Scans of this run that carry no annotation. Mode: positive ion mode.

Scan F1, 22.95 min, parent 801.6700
184.106 = 100 | 185.059 = 16 | 186.135 = 3 | 782.817 = 13 | 783.831 = 9

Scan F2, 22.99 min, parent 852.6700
184.049 = 100 | 185.071 = 19 | 186.131 = 6 | 668.733 = 3 | 669.762 = 2 | 792.665 = 21 | 793.689 = 29 | 809.621 = 2 | 822.414 = 9

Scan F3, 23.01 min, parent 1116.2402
104.992 = 3 | 149.045 = 10 | 221.056 = 3 | 221.084 = 7 | 225.046 = 3 | 248.271 = 3 | 250.252 = 12 | 262.253 = 100 | 264.268 = 8 | 280.263 = 14 | 341.009 = 3 | 351.781 = 3 | 359.026 = 4 | 387.690 = 3 | 400.986 = 4 | 460.948 = 4 | 520.588 = 3 | 534.972 = 5 | 594.935 = 6 | 612.606 = 9 | 614.621 = 7 | 630.616 = 10 | 668.954 = 5 | 672.709 = 3 | 728.920 = 6 | 788.866 = 3 | 845.656 = 3 | 977.361 = 3

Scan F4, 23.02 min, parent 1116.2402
262.224 = 30 | 341.065 = 2 | 600.744 = 4 | 612.637 = 58 | 614.712 = 15 | 630.712 = 100 | 792.754 = 16 | 821.744 = 2 | 831.243 = 3 | 891.148 = 4 | 905.293 = 13 | 954.831 = 51 | 979.195 = 18 | 993.161 = 90 | 995.549 = 4 | 1008.121 = 12 | 1009.278 = 63 | 1028.285 = 5 | 1056.185 = 3 | 1057.038 = 4 | 1066.583 = 8 | 1067.281 = 39 | 1079.981 = 3 | 1081.292 = 18 | 1083.243 = 23 | 1098.094 = 15 | 1099.261 = 55 | 1100.050 = 3

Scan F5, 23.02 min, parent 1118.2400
156.961 = 4 | 184.068 = 6 | 193.831 = 4 | 250.253 = 8 | 251.255 = 4 | 262.253 = 100 | 262.310 = 3 | 263.256 = 46 | 264.271 = 6 | 280.263 = 14 | 374.776 = 4 | 460.308 = 3 | 465.689 = 4 | 531.185 = 3 | 601.603 = 4 | 613.604 = 5 | 614.621 = 5 | 615.624 = 9 | 627.659 = 4 | 629.914 = 3 | 631.614 = 9 | 656.045 = 4 | 689.381 = 3 | 940.103 = 3

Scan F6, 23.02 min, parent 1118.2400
262.302 = 15 | 263.191 = 14 | 612.676 = 25 | 613.642 = 51 | 614.754 = 18 | 615.702 = 7 | 630.671 = 44 | 631.712 = 81 | 632.745 = 13 | 793.811 = 18 | 906.224 = 7 | 907.120 = 12 | 955.692 = 51 | 956.706 = 14 | 980.178 = 5 | 981.085 = 25 | 993.074 = 5 | 994.206 = 20 | 995.191 = 100 | 1010.569 = 21 | 1011.297 = 56 | 1068.548 = 15 | 1069.239 = 67 | 1083.330 = 23 | 1084.558 = 6 | 1085.307 = 19 | 1100.003 = 12 | 1101.115 = 73

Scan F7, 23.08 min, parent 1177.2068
338.371 = 23 | 601.623 = 27 | 669.171 = 18 | 775.190 = 26 | 810.094 = 32 | 846.776 = 32 | 894.917 = 23 | 899.844 = 22 | 902.734 = 22 | 933.747 = 27 | 977.146 = 39 | 987.638 = 30 | 995.144 = 31 | 1054.403 = 24 | 1055.039 = 31 | 1071.155 = 56 | 1090.145 = 18 | 1118.050 = 33 | 1119.005 = 62 | 1120.008 = 24 | 1129.359 = 46 | 1131.919 = 25 | 1134.923 = 24 | 1136.887 = 28 | 1143.107 = 42 | 1145.904 = 39 | 1160.058 = 87 | 1161.261 = 100

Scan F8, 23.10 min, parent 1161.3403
269.001 = 9 | 299.077 = 9 | 357.359 = 11 | 429.181 = 33 | 431.049 = 16 | 503.067 = 7 | 504.604 = 18 | 773.587 = 6 | 799.493 = 23 | 801.379 = 12 | 845.661 = 12 | 849.621 = 7 | 958.702 = 9 | 965.922 = 3 | 978.697 = 5 | 1015.091 = 15 | 1074.270 = 24 | 1089.391 = 10 | 1096.619 = 16 | 1112.440 = 15 | 1113.327 = 100 | 1127.329 = 52 | 1133.186 = 13 | 1144.018 = 22 | 1144.845 = 22 | 1151.437 = 28

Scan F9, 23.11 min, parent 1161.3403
282.052 = 7 | 326.013 = 12 | 343.273 = 12 | 355.021 = 63 | 356.069 = 92 | 362.352 = 8 | 373.031 = 12 | 430.154 = 23 | 445.200 = 13 | 462.338 = 13 | 503.258 = 40 | 504.107 = 13 | 577.316 = 16 | 633.410 = 15 | 671.559 = 11 | 742.391 = 9 | 768.761 = 11 | 809.743 = 8 | 857.463 = 13 | 889.128 = 18 | 898.643 = 18 | 1001.729 = 22 | 1072.712 = 15 | 1087.078 = 11 | 1098.841 = 7 | 1103.636 = 8 | 1112.192 = 100 | 1126.569 = 58

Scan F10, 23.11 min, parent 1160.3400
267.005 = 11 | 281.153 = 11 | 325.172 = 13 | 355.225 = 20 | 371.344 = 12 | 428.366 = 11 | 429.307 = 9 | 445.299 = 13 | 503.398 = 18 | 518.933 = 7 | 651.378 = 17 | 691.853 = 12 | 820.794 = 9 | 842.957 = 9 | 871.184 = 11 | 873.307 = 9 | 889.799 = 16 | 899.018 = 8 | 904.765 = 10 | 985.993 = 10 | 1012.394 = 14 | 1089.861 = 10 | 1093.623 = 13 | 1099.719 = 10 | 1111.594 = 100 | 1121.626 = 14 | 1125.544 = 15 | 1142.941 = 34

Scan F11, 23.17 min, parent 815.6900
184.018 = 100 | 185.047 = 26 | 186.087 = 8 | 796.762 = 4 | 797.747 = 26

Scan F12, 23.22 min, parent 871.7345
310.965 = 5 | 497.294 = 3 | 518.448 = 3 | 556.884 = 5 | 573.638 = 4 | 612.801 = 5 | 633.483 = 6 | 672.549 = 6 | 675.900 = 4 | 682.781 = 3 | 688.733 = 100 | 689.829 = 9 | 702.661 = 5 | 777.666 = 4 | 792.038 = 4 | 809.548 = 5 | 811.857 = 9 | 812.784 = 82 | 813.703 = 25 | 814.870 = 4 | 823.321 = 6 | 827.548 = 6 | 835.809 = 6 | 836.993 = 4 | 846.719 = 4 | 852.408 = 8 | 853.866 = 32 | 854.783 = 3

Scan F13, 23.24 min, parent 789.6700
184.062 = 100 | 185.044 = 17 | 186.052 = 2 | 770.720 = 16 | 771.724 = 6

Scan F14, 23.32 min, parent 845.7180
184.093 = 28 | 461.757 = 5 | 520.877 = 7 | 521.987 = 9 | 522.968 = 6 | 530.646 = 50 | 531.458 = 8 | 607.517 = 15 | 612.629 = 8 | 630.798 = 27 | 631.767 = 13 | 635.563 = 6 | 662.364 = 10 | 683.886 = 10 | 758.226 = 6 | 786.818 = 6 | 787.891 = 7 | 802.661 = 5 | 807.284 = 18 | 809.857 = 12 | 810.864 = 7 | 815.739 = 24 | 816.575 = 37 | 827.966 = 42 | 828.758 = 5 | 836.262 = 62 | 837.083 = 100 | 837.970 = 10

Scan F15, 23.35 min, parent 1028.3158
149.045 = 2 | 163.060 = 4 | 207.069 = 2 | 223.063 = 6 | 237.079 = 100 | 238.080 = 23 | 239.076 = 18 | 311.098 = 6 | 312.097 = 2

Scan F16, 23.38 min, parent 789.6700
184.096 = 100 | 185.072 = 17 | 186.059 = 3 | 770.758 = 12 | 771.775 = 9

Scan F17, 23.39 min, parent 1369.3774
281.055 = 6 | 322.923 = 6 | 327.323 = 7 | 341.066 = 13 | 343.116 = 7 | 355.095 = 25 | 355.996 = 15 | 357.219 = 17 | 359.055 = 5 | 371.075 = 5 | 429.005 = 32 | 430.134 = 20 | 431.236 = 17 | 445.095 = 21 | 446.236 = 6 | 503.128 = 18 | 505.241 = 19 | 577.099 = 18 | 766.879 = 5 | 875.378 = 5 | 891.356 = 7 | 1068.520 = 8 | 1250.066 = 6 | 1313.309 = 7 | 1318.338 = 11 | 1333.665 = 28 | 1334.769 = 100 | 1335.537 = 47

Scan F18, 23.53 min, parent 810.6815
125.000 = 3 | 146.982 = 15 | 184.073 = 100 | 185.077 = 4 | 278.284 = 3 | 626.583 = 68 | 627.587 = 54 | 750.577 = 28 | 751.580 = 24

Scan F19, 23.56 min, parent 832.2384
147.066 = 6 | 149.045 = 30 | 167.055 = 5 | 207.032 = 3 | 221.084 = 45 | 225.043 = 18 | 239.095 = 16 | 266.999 = 7 | 281.051 = 41 | 285.009 = 22 | 295.103 = 2 | 299.062 = 36 | 326.966 = 5 | 341.018 = 23 | 344.976 = 9 | 355.070 = 100 | 359.028 = 20 | 400.985 = 11 | 415.036 = 23 | 418.996 = 4 | 429.089 = 6 | 489.055 = 2

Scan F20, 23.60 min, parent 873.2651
255.097 = 8 | 267.106 = 6 | 296.191 = 7 | 337.280 = 9 | 369.357 = 14 | 479.545 = 6 | 506.550 = 14 | 572.724 = 10 | 631.407 = 16 | 690.063 = 21 | 724.762 = 10 | 732.203 = 6 | 748.058 = 7 | 749.132 = 19 | 784.721 = 8 | 790.820 = 16 | 811.031 = 6 | 813.801 = 83 | 814.715 = 100 | 823.691 = 7 | 827.003 = 12 | 828.928 = 15 | 830.229 = 6 | 843.346 = 11 | 854.963 = 51 | 855.757 = 33 | 856.814 = 7 | 863.121 = 7

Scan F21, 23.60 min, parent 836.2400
146.982 = 12 | 149.045 = 15 | 151.041 = 4 | 221.084 = 12 | 222.084 = 6 | 223.081 = 7 | 225.043 = 4 | 239.094 = 5 | 281.051 = 10 | 282.050 = 5 | 283.048 = 8 | 285.009 = 4 | 287.006 = 5 | 299.061 = 8 | 300.061 = 6 | 301.058 = 8 | 343.014 = 5 | 355.070 = 14 | 356.070 = 13 | 357.067 = 26 | 358.067 = 9 | 359.064 = 6 | 361.026 = 6 | 417.034 = 7 | 652.600 = 100 | 653.605 = 14 | 776.592 = 37 | 777.595 = 5

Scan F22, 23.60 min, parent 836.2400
267.044 = 2 | 269.066 = 2 | 281.162 = 4 | 282.103 = 3 | 283.096 = 7 | 285.096 = 2 | 355.126 = 19 | 356.134 = 20 | 357.127 = 35 | 358.086 = 15 | 359.107 = 10 | 430.220 = 2 | 431.240 = 5 | 432.247 = 2 | 433.232 = 3 | 505.211 = 7 | 506.162 = 3 | 507.251 = 4 | 652.762 = 5 | 776.755 = 100 | 777.757 = 46 | 819.441 = 3

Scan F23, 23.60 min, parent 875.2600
184.183 = 87 | 239.257 = 7 | 343.185 = 7 | 408.320 = 8 | 487.713 = 7 | 515.408 = 7 | 542.444 = 12 | 551.566 = 9 | 587.659 = 17 | 601.512 = 11 | 604.774 = 15 | 639.657 = 31 | 690.878 = 18 | 692.752 = 61 | 700.709 = 8 | 745.997 = 7 | 750.666 = 8 | 754.972 = 9 | 758.884 = 10 | 795.890 = 9 | 812.745 = 11 | 815.939 = 100 | 816.785 = 77 | 823.649 = 9 | 836.070 = 13 | 844.600 = 24 | 845.482 = 12 | 857.742 = 49

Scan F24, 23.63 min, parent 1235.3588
369.321 = 10 | 371.240 = 9 | 429.133 = 19 | 431.309 = 21 | 504.445 = 11 | 505.090 = 10 | 789.690 = 14 | 801.880 = 13 | 802.639 = 10 | 811.832 = 14 | 821.764 = 13 | 822.500 = 28 | 828.057 = 92 | 828.873 = 54 | 829.976 = 8 | 831.535 = 14 | 835.206 = 89 | 836.406 = 34 | 841.470 = 44 | 855.335 = 10 | 919.772 = 19 | 926.929 = 13 | 1170.520 = 10 | 1184.870 = 13 | 1186.434 = 34 | 1187.353 = 100 | 1191.696 = 13 | 1201.465 = 9

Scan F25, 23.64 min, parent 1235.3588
298.904 = 10 | 355.186 = 12 | 372.309 = 10 | 429.156 = 18 | 502.426 = 8 | 503.295 = 22 | 504.295 = 13 | 630.752 = 11 | 776.337 = 7 | 801.899 = 13 | 821.794 = 19 | 822.482 = 9 | 826.778 = 15 | 828.004 = 100 | 828.880 = 34 | 829.768 = 14 | 834.647 = 62 | 840.853 = 9 | 841.524 = 20 | 912.919 = 11 | 914.651 = 7 | 918.453 = 7 | 926.347 = 9 | 932.867 = 15 | 1170.315 = 12 | 1184.756 = 22 | 1186.365 = 82 | 1200.541 = 19

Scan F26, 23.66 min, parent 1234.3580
355.045 = 45 | 370.966 = 12 | 429.140 = 30 | 503.030 = 32 | 619.788 = 15 | 789.745 = 19 | 811.899 = 19 | 815.760 = 16 | 821.063 = 43 | 826.674 = 32 | 827.599 = 89 | 828.424 = 50 | 829.274 = 40 | 833.876 = 84 | 838.898 = 11 | 839.643 = 18 | 842.204 = 11 | 925.519 = 28 | 931.305 = 16 | 965.107 = 16 | 1056.389 = 10 | 1089.284 = 15 | 1175.096 = 10 | 1184.406 = 46 | 1185.327 = 100 | 1187.973 = 9 | 1199.375 = 39 | 1216.271 = 18

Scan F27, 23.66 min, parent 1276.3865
476.427 = 12 | 515.433 = 7 | 597.528 = 14 | 802.762 = 27 | 811.678 = 16 | 812.563 = 8 | 823.891 = 92 | 832.742 = 11 | 838.789 = 34 | 849.639 = 14 | 860.621 = 41 | 872.246 = 26 | 888.870 = 8 | 950.712 = 27 | 958.896 = 15 | 972.805 = 14 | 988.934 = 19 | 1095.123 = 30 | 1104.930 = 12 | 1115.207 = 21 | 1138.775 = 33 | 1147.201 = 16 | 1189.194 = 100 | 1191.939 = 14 | 1219.304 = 9 | 1239.784 = 15 | 1244.347 = 12 | 1260.234 = 43

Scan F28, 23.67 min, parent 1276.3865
355.228 = 11 | 552.355 = 17 | 658.345 = 20 | 838.747 = 17 | 849.970 = 15 | 850.854 = 51 | 852.334 = 15 | 874.060 = 19 | 875.834 = 35 | 881.430 = 20 | 884.854 = 28 | 1040.253 = 10 | 1047.630 = 17 | 1092.239 = 11 | 1100.503 = 14 | 1163.836 = 13 | 1176.997 = 12 | 1185.891 = 12 | 1188.367 = 100 | 1200.271 = 26 | 1217.163 = 14 | 1223.481 = 58 | 1230.365 = 13 | 1241.032 = 13 | 1244.921 = 25 | 1252.422 = 26 | 1257.968 = 25 | 1259.273 = 28

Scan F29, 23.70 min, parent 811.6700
146.982 = 10 | 184.073 = 14 | 606.618 = 3 | 627.587 = 2 | 628.599 = 62 | 751.576 = 3 | 752.592 = 100 | 811.666 = 24

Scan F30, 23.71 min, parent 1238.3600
795.350 = 15 | 811.889 = 27 | 821.130 = 23 | 822.064 = 25 | 830.395 = 20 | 831.137 = 24 | 833.710 = 100 | 837.687 = 23 | 843.525 = 31 | 844.500 = 32 | 912.420 = 20 | 922.175 = 23 | 923.109 = 23 | 934.874 = 39 | 1061.996 = 14 | 1108.263 = 15 | 1115.493 = 22 | 1116.819 = 14 | 1128.835 = 21 | 1153.951 = 31 | 1174.906 = 15 | 1178.973 = 29 | 1188.827 = 25 | 1189.478 = 24 | 1202.506 = 45 | 1203.328 = 27 | 1220.031 = 50 | 1220.971 = 21

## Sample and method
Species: Homo sapiens
Acquired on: LTQ Velos ETD
Clinical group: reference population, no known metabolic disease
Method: LC-MS/MS lipidomics positive mode
Material: blood plasma
Data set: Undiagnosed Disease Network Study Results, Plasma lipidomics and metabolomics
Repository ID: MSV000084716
